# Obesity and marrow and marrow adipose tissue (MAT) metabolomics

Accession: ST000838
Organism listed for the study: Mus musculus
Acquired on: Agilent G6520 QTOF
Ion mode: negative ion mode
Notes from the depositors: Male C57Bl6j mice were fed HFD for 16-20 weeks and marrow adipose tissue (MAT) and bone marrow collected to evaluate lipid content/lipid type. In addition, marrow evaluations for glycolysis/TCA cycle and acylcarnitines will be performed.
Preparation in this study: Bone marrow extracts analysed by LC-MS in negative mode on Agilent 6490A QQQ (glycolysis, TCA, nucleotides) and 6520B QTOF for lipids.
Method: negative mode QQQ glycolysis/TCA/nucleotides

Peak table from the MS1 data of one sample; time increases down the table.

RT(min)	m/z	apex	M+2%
4.40	328.901	2.7e3	-
4.40	420.775	2.6e3	-
4.40	536.690	2.2e3	-
4.40	580.687	2.1e3	-
4.40	642.658	2.1e3	-
4.40	404.807	2.1e3	-
4.40	344.850	1.9e3	-
4.40	468.781	1.8e3	-
4.40	522.721	1.8e3	-
4.40	752.606	1.7e3	-
4.40	88.041	1.7e3	-
4.40	802.577	1.6e3	-
4.42	344.931	4.1e3	-
4.42	262.930	3.8e3	-
4.42	538.686	3.0e3	-
4.42	646.652	2.7e3	-
4.42	588.684	2.7e3	-
4.42	528.731	2.7e3	-
4.42	596.648	2.6e3	-
4.42	598.644	2.6e3	-
4.42	320.888	2.5e3	-
4.42	584.701	2.4e3	-
4.42	318.804	2.4e3	-
4.42	460.765	2.2e3	-
4.42	526.737	2.2e3	-
4.42	702.615	2.1e3	-
4.42	636.657	2.0e3	-
4.42	762.570	2.0e3	-
4.42	692.662	1.9e3	-
4.42	684.658	1.9e3	-
4.42	592.649	1.9e3	-
4.42	742.620	1.9e3	-
4.42	810.574	1.8e3	-
4.42	866.547	1.7e3	-
4.42	628.683	1.6e3	-
4.42	574.742	1.6e3	-
4.42	686.649	1.6e3	-
4.44	222.937	6.6e3	-
4.44	282.893	3.2e3	-
4.44	352.944	2.3e3	-
